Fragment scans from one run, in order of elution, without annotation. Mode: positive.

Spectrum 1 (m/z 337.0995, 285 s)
60-100%: 337.103 | 5-25%: 295.033, 312.918, 331.091, 109.031, 157.002, 295.194, 152.895, 222.864, 310.916, 331.224, 331.819, 314.206, 317.142 | 0-5%: 314.983

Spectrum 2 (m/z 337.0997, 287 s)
60-100%: 197.157, 144.096, 270.149, 314.003, 269.034, 202.906 | 25-60%: 99.994, 298.340, 125.065, 155.004, 196.952, 230.873, 197.045, 230.197, 289.132, 332.225, 133.035, 260.207

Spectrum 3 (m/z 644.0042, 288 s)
60-100%: 644.007 | 5-25%: 641.010, 641.495, 516.962, 282.975, 452.051, 581.106, 163.121, 587.329, 132.085, 357.181, 324.936, 98.994, 203.035, 352.968, 558.878, 589.005, 413.357

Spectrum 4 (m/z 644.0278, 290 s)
60-100%: 602.029, 608.799, 398.368, 570.496, 621.988, 473.083, 574.042, 597.156, 316.800, 337.208, 620.010, 378.926, 296.027, 306.271, 617.246 | 25-60%: 305.927, 470.854, 514.428

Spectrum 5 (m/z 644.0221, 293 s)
60-100%: 154.035, 155.016, 319.021, 534.385, 584.062, 380.953, 492.483, 398.080, 409.160 | 25-60%: 155.107, 294.914, 553.354, 572.447, 244.927, 465.394, 361.057, 435.056, 582.022

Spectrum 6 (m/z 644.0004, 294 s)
60-100%: 575.399, 641.497, 399.000, 635.396, 330.059, 379.021, 160.030, 285.130, 468.227, 602.020, 641.270, 421.156, 466.814, 259.838, 510.267, 517.197, 588.217, 243.027

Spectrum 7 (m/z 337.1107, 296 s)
60-100%: 337.106 | 5-25%: 124.864, 305.224, 335.193, 300.973, 296.074, 327.178, 245.986, 261.007, 292.970, 301.155, 317.144, 105.040, 153.105, 229.118, 267.051, 274.883, 314.219

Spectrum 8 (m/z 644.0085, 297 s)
60-100%: 644.014 | 5-25%: 339.010, 534.807, 386.014, 262.849, 436.128, 616.269, 258.057, 423.930, 419.187, 473.309, 156.102, 281.983, 597.998, 231.055, 510.027, 593.003, 640.375

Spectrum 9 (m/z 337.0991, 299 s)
60-100%: 337.101 | 0-5%: 165.030, 213.102, 282.069, 317.004, 291.012, 90.043, 315.156, 231.088, 214.948, 291.998, 269.133, 332.231, 133.972, 270.930, 303.287, 306.716, 335.223

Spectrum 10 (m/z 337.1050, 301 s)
60-100%: 337.107 | 5-25%: 331.216, 335.219, 298.179, 256.884, 216.973, 314.042, 158.929, 332.888 | 0-5%: 290.062, 296.899, 297.300, 264.083, 267.040, 313.205

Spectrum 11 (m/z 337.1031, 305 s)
60-100%: 337.107 | 25-60%: 331.216 | 5-25%: 199.084, 320.950, 146.996, 281.954, 208.963, 313.061, 202.866, 267.969, 288.022, 335.222, 329.146, 226.939, 313.167, 313.204, 279.158, 280.195

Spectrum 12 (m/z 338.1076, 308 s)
60-100%: 338.110, 331.217 | 25-60%: 120.006, 230.899, 279.163, 204.074, 210.122, 316.198, 141.983, 210.063, 293.071, 303.937, 202.042, 292.838, 299.299, 328.993 | 5-25%: 99.082, 224.066

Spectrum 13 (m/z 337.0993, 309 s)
60-100%: 337.102 | 5-25%: 330.936, 309.261, 313.020, 87.051, 228.042, 322.282, 207.030, 125.029, 276.968, 92.008, 245.101, 335.100 | 0-5%: 319.233

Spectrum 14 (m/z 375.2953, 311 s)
60-100%: 357.280 | 5-25%: 181.128, 358.286, 247.171, 215.188, 149.133, 175.151, 135.120, 217.206, 193.123, 161.136, 96.063, 201.172, 359.280, 145.097, 133.103, 85.106, 375.291

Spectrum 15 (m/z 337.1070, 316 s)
60-100%: 337.104 | 5-25%: 335.232, 181.035, 81.075, 181.957, 333.098, 151.987, 260.970, 207.114, 313.911, 169.023, 176.944, 185.097, 294.928, 299.069, 184.074, 230.153, 232.927

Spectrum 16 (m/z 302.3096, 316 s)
60-100%: 302.307 | 5-25%: 261.901, 243.058, 238.001, 227.900, 291.175, 88.085, 276.866, 229.115, 267.003

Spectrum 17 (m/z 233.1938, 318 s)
60-100%: 233.193 | 5-25%: 231.016, 160.089, 149.942, 152.949, 107.081, 103.022, 217.160, 165.010

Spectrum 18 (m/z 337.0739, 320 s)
60-100%: 319.189, 133.085, 87.084, 167.012, 165.050, 276.893, 303.013, 260.921, 140.070, 296.145, 313.205, 335.212, 335.244 | 25-60%: 251.918, 265.136, 190.054, 255.981

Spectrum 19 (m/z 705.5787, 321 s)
60-100%: 184.077 | 5-25%: 644.011, 125.002, 645.001, 562.105, 154.162, 703.569, 402.025, 339.242, 697.123, 86.101, 194.093, 574.916, 518.127 | 0-5%: 276.118, 347.432, 109.103, 217.987

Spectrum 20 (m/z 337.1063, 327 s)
60-100%: 337.105 | 5-25%: 327.069, 335.223, 89.063, 84.967, 171.036, 261.941, 316.004, 164.083, 176.024 | 0-5%: 83.094, 125.024, 211.015, 289.908, 292.956, 140.074, 269.115, 311.998

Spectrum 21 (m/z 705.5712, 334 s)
60-100%: 184.076 | 5-25%: 644.018, 185.082, 643.963 | 0-5%: 703.567, 368.997, 282.278, 285.084, 294.283, 618.818, 124.999, 644.072, 267.231, 329.210, 590.985, 190.987, 264.872, 425.246

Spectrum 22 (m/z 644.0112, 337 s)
60-100%: 644.009 | 5-25%: 317.072, 592.009, 614.319, 233.055, 134.066, 442.933, 453.200, 592.049, 90.978, 557.283, 472.882, 624.287, 522.469, 536.750, 575.388, 391.426, 427.170

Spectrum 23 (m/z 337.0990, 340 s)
60-100%: 337.104 | 5-25%: 257.115, 269.966, 269.019, 249.993, 223.097, 188.923, 293.193, 237.241, 141.153, 324.658, 319.194, 296.230, 274.895, 175.137, 294.964, 307.042

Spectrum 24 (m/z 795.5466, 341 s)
60-100%: 795.545 | 5-25%: 538.519, 184.073 | 0-5%: 366.064, 349.896, 546.364, 589.421, 748.421, 756.504, 232.923, 99.997, 184.952, 742.942, 705.944, 534.414, 163.155, 734.960, 286.122

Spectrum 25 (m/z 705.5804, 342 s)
60-100%: 184.077 | 5-25%: 705.590, 644.012, 185.078, 563.501, 125.007 | 0-5%: 703.573, 461.963, 643.191, 645.000, 373.001, 668.662, 682.110, 287.900, 663.036, 678.232, 186.128, 257.248

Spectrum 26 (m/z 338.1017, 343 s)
60-100%: 338.105 | 25-60%: 329.053, 287.285, 147.046, 176.130, 299.885, 310.930, 133.063, 174.961, 303.197, 311.010, 331.206, 336.340, 327.966, 319.159, 221.126, 285.100, 332.211

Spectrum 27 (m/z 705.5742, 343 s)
60-100%: 184.077 | 5-25%: 644.013, 185.079, 563.508, 125.004 | 0-5%: 703.584, 184.045, 567.548, 186.080, 586.462, 564.500, 139.955, 568.267, 532.964, 683.089, 618.727, 96.094, 685.679

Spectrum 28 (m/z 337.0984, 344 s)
60-100%: 181.064, 237.025, 331.227 | 25-60%: 314.713, 248.935, 306.909, 313.211, 317.046, 170.966, 206.987, 136.926, 88.046

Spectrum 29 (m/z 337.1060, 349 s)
60-100%: 337.105 | 5-25%: 220.979, 211.192, 237.107, 316.949, 331.213, 151.108, 335.315, 255.009, 214.921, 243.925, 149.100, 158.996, 221.164, 311.072, 228.844, 192.871, 209.112

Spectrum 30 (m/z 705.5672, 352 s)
60-100%: 184.077 | 5-25%: 185.080, 644.015 | 0-5%: 183.792, 125.002, 349.093, 563.500, 375.078, 684.662, 548.630, 106.052, 566.547, 267.288, 472.461, 703.536, 212.041, 397.315, 253.847

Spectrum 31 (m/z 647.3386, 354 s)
60-100%: 317.064 | 25-60%: 207.008, 644.012 | 5-25%: 317.026, 645.003, 81.039, 109.034, 243.025, 264.297, 98.994, 177.118, 319.069, 595.538, 629.333, 204.934, 215.035, 535.290, 169.031

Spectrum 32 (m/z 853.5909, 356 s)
60-100%: 853.586 | 5-25%: 350.279, 654.992, 792.914, 192.106, 138.057, 766.415, 851.258, 184.075, 577.517, 622.045, 789.517, 750.009, 537.316, 669.245, 732.984, 276.923, 382.228

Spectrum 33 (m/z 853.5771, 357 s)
60-100%: 853.588 | 5-25%: 353.302, 828.101, 452.805, 390.279, 586.257, 809.591, 717.024, 806.992, 282.028, 486.930, 705.409, 778.787, 262.971, 765.520, 851.646, 678.340, 184.074

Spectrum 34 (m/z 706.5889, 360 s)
60-100%: 184.076 | 5-25%: 706.593, 185.076 | 0-5%: 703.571, 125.007, 563.498, 660.168, 698.037, 121.112, 171.117, 226.118, 564.513, 275.016

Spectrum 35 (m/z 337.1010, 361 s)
60-100%: 104.113, 266.990, 292.891, 314.851, 313.207, 270.917, 279.912 | 25-60%: 264.064, 133.033, 218.907, 271.098, 299.944, 250.136, 274.898, 321.081

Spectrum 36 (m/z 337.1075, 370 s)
60-100%: 337.104 | 5-25%: 291.941, 314.967, 304.101, 198.980, 335.310, 331.226, 162.925, 213.069, 322.910, 335.211, 133.098, 204.961, 232.928, 284.143, 202.876, 239.014

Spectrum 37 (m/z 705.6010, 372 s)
60-100%: 184.076 | 25-60%: 705.590 | 5-25%: 703.574, 644.006, 185.076 | 0-5%: 125.005, 104.108, 566.551, 563.505

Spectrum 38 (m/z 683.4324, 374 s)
60-100%: 683.438 | 5-25%: 539.524, 538.525 | 0-5%: 392.737, 433.204, 660.005, 353.192, 514.854, 540.511, 661.329, 489.183, 195.020, 663.633, 510.809, 372.277, 619.494, 186.086, 303.059

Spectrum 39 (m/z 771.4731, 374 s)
60-100%: 184.081, 120.092, 375.194, 191.940, 644.083 | 25-60%: 95.018, 603.559, 496.279, 404.193, 508.502, 548.149, 440.743, 434.853, 303.149, 568.849, 128.956, 283.958, 769.440

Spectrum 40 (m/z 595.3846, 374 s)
60-100%: 595.379 | 5-25%: 509.270, 452.256, 380.275, 331.175, 419.075, 436.707, 155.070, 233.028, 278.998, 435.229, 125.004, 197.014, 238.972, 184.079, 255.011, 429.944, 209.024

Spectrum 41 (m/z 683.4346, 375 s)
60-100%: 683.432 | 0-5%: 381.286, 611.602, 597.323, 184.112, 661.602, 609.213, 386.023, 302.013, 230.095, 631.040, 255.294, 457.198, 518.248, 539.493, 485.814, 522.519, 680.466

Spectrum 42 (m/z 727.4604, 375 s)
60-100%: 727.460 | 0-5%: 544.503, 668.505, 641.364, 291.948, 526.173, 545.535, 528.419, 589.516, 634.905, 334.252, 624.349, 184.076, 280.855, 318.950, 639.305, 490.251, 216.034

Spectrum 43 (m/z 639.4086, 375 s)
60-100%: 639.404 | 5-25%: 200.103, 553.256, 501.780, 636.503, 101.077, 564.572, 554.293, 387.926 | 0-5%: 226.952, 245.063, 553.304, 138.053, 157.009, 315.018, 331.863, 559.227, 184.111

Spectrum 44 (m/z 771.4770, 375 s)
60-100%: 771.483 | 5-25%: 184.072, 179.058, 133.090, 274.100, 295.133, 760.827, 462.983, 679.044, 492.974, 426.028, 420.233, 600.308, 721.933, 177.114, 261.124, 646.636, 391.194

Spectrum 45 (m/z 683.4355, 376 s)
60-100%: 683.438 | 5-25%: 155.059 | 0-5%: 475.999, 605.667, 162.917, 495.195, 315.174, 320.188, 152.001, 343.064, 632.841, 216.972, 619.988, 171.050, 463.271, 497.362, 594.660, 357.233

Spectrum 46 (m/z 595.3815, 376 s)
60-100%: 595.382 | 5-25%: 509.277, 199.095 | 0-5%: 513.985, 473.233, 85.108, 347.177, 231.033, 593.355, 184.075, 185.077, 243.116, 321.050, 282.081, 375.202, 533.324, 375.912, 469.258

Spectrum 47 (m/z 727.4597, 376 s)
60-100%: 727.464 | 5-25%: 184.077, 544.487, 624.494, 475.246, 522.510, 454.021, 680.031, 685.004, 691.024, 86.104, 355.002, 605.177, 618.805, 652.648, 682.001, 142.939, 463.245

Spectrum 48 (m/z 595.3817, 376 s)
60-100%: 595.381 | 0-5%: 279.829, 232.962, 518.956, 446.182, 520.385, 252.143, 500.849, 592.446, 186.095, 228.128, 471.271, 533.528, 140.077, 305.040, 429.169, 515.029, 125.133

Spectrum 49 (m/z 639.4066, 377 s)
60-100%: 639.410 | 5-25%: 287.149 | 0-5%: 636.460, 243.134, 553.318, 636.511, 320.215, 481.217, 485.266, 615.552, 570.036, 232.954, 363.056, 553.293, 242.283, 334.104, 458.951, 186.089

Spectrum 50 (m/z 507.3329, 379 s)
60-100%: 507.329 | 5-25%: 369.350, 142.031, 505.220, 455.718, 339.286, 221.853, 356.900 | 0-5%: 381.113, 245.228, 251.178, 442.918, 505.152, 163.156, 98.982, 307.038, 389.776, 192.890

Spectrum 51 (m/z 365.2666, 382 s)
60-100%: 365.269 | 5-25%: 121.076, 280.977, 301.992, 339.133, 189.053, 254.938, 331.907, 229.926, 105.040, 197.109, 203.037, 288.887, 340.216, 347.310, 307.150, 317.183, 237.966

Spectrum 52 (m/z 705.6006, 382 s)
60-100%: 184.076 | 5-25%: 185.079, 644.014 | 0-5%: 125.002, 703.568, 563.514, 564.513, 186.080, 86.101, 157.857

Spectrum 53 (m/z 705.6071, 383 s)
60-100%: 184.076 | 5-25%: 185.079, 563.513, 703.587 | 0-5%: 125.002

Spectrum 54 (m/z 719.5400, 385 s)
60-100%: 184.076 | 25-60%: 577.526 | 5-25%: 578.514, 717.596, 185.081, 158.888, 577.444, 563.436, 140.926, 324.901, 334.048, 370.104, 438.294, 246.824, 669.039, 241.245, 573.896, 579.528

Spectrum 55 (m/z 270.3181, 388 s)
60-100%: 270.320 | 5-25%: 85.105, 236.137, 211.988, 223.169, 231.174 | 0-5%: 145.109, 104.074

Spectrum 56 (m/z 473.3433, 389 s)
60-100%: 473.343 | 5-25%: 471.318, 236.231, 88.041, 399.181, 180.967, 133.972, 391.144, 403.150, 223.051, 350.136, 349.222, 317.052, 339.240, 250.938, 367.165, 278.286, 368.238

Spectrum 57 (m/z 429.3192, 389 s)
60-100%: 429.319 | 5-25%: 118.102, 207.097, 187.974, 372.336, 333.940, 427.246, 171.041, 218.090, 355.702, 427.302, 167.069, 324.900, 325.183, 80.951, 377.109, 426.361, 427.363

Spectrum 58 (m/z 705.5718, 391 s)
60-100%: 184.076 | 5-25%: 563.510, 703.585 | 0-5%: 185.078, 184.041, 566.562, 125.004

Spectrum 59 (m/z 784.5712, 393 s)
60-100%: 184.076 | 5-25%: 125.003, 598.219, 618.836, 709.151, 87.050, 525.501, 146.986, 248.009, 608.729, 172.955, 780.472, 496.363, 658.935, 719.734, 444.222, 556.894, 567.174

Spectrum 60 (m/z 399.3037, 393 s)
60-100%: 85.035, 171.111, 196.934, 296.309, 103.046, 214.942, 307.111, 352.179, 380.259, 263.218, 378.014 | 25-60%: 116.973, 123.121, 200.201, 269.154, 92.868, 139.152, 205.007

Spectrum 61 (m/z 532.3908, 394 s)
60-100%: 532.396 | 25-60%: 529.258, 258.137, 199.136 | 5-25%: 141.001, 142.032, 277.994, 416.049, 114.140, 298.904, 340.216, 370.802, 371.010, 449.314, 147.120, 154.023, 303.941, 335.223

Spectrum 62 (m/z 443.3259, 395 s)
60-100%: 443.329 | 5-25%: 385.219, 396.444, 95.048, 402.760, 174.820, 386.217, 86.110, 333.185, 378.130, 432.746, 176.941, 360.928, 80.952, 161.964, 362.871, 441.292, 162.061

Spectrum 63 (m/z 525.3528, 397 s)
60-100%: 341.303 | 25-60%: 342.304, 525.348 | 5-25%: 339.287, 354.308, 341.156, 88.041, 106.060, 123.119, 173.028, 85.105, 421.269, 369.913, 319.035, 447.170, 482.916, 107.969, 340.292

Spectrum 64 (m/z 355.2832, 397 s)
60-100%: 355.285 | 25-60%: 184.075 | 5-25%: 331.312, 313.288, 287.152, 125.002, 229.913, 86.103, 159.072, 109.105, 185.077, 139.041, 185.028 | 0-5%: 143.092, 219.950, 341.364

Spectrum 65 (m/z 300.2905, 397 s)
60-100%: 300.293 | 25-60%: 283.273 | 5-25%: 267.097, 204.023, 203.064, 225.183, 111.068, 239.206, 256.888, 259.782, 260.944, 285.044, 282.282, 185.027, 145.106, 172.956, 272.073, 242.248

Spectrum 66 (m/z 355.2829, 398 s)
60-100%: 355.284 | 5-25%: 184.075, 77.012, 101.042, 229.077, 332.927, 336.327, 90.980 | 0-5%: 95.087, 353.268, 81.074, 189.052, 166.065, 245.107, 254.282, 283.028, 310.062, 225.010

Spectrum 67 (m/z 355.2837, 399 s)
60-100%: 355.283 | 25-60%: 184.075 | 5-25%: 234.187, 274.095, 298.075, 99.053, 117.083, 83.091, 331.322, 125.005, 123.122, 185.078, 171.041, 353.438, 85.089, 214.962, 267.184, 199.065

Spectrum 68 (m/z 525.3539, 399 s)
60-100%: 525.352, 341.305 | 5-25%: 342.308, 184.076, 88.046, 339.285, 98.990, 285.274, 443.718, 117.094, 345.673, 260.046, 340.288, 422.270, 186.122, 505.348, 119.088, 260.955

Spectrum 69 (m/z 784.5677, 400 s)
60-100%: 184.077 | 5-25%: 782.554, 544.525, 185.078, 524.470 | 0-5%: 604.531, 688.501, 517.109, 719.865, 187.084, 459.916, 211.043, 140.069, 186.080, 249.112, 328.883, 522.544, 538.908

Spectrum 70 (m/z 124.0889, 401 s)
60-100%: 124.091 | 5-25%: 99.952, 108.073 | 0-5%: 102.938

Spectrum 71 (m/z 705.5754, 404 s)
60-100%: 184.077 | 5-25%: 703.577, 185.077 | 0-5%: 563.507, 566.546, 125.002

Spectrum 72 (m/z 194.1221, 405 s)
60-100%: 194.122 | 5-25%: 182.106, 126.984

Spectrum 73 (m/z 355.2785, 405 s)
60-100%: 355.281 | 5-25%: 184.077, 184.062, 77.010, 95.092, 229.206, 97.107, 313.285, 288.926, 336.326, 113.138, 258.173, 169.018 | 0-5%: 314.273, 110.109, 105.040, 247.247, 335.005

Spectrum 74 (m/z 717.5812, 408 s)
60-100%: 184.077 | 25-60%: 578.519, 577.522 | 5-25%: 715.552, 308.295, 429.183, 125.004, 184.050, 631.997 | 0-5%: 715.504, 315.914, 709.917, 95.093, 542.824, 325.208, 340.297, 207.004, 411.086

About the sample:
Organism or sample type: Homo sapiens
MS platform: impact
Study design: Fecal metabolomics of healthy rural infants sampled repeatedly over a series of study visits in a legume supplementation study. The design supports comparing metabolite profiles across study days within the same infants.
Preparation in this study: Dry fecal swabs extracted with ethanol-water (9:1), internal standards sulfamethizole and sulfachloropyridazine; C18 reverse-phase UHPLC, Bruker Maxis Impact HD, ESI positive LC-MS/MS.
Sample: method: C18 reverse phase, ESI positive, Maxis Impact HD; material: feces; extract: ethanol-water (9:1); time: day 12; clinical group: healthy
Study: Malawi Legume Study
Tags: Stool, metabolomics
Accession: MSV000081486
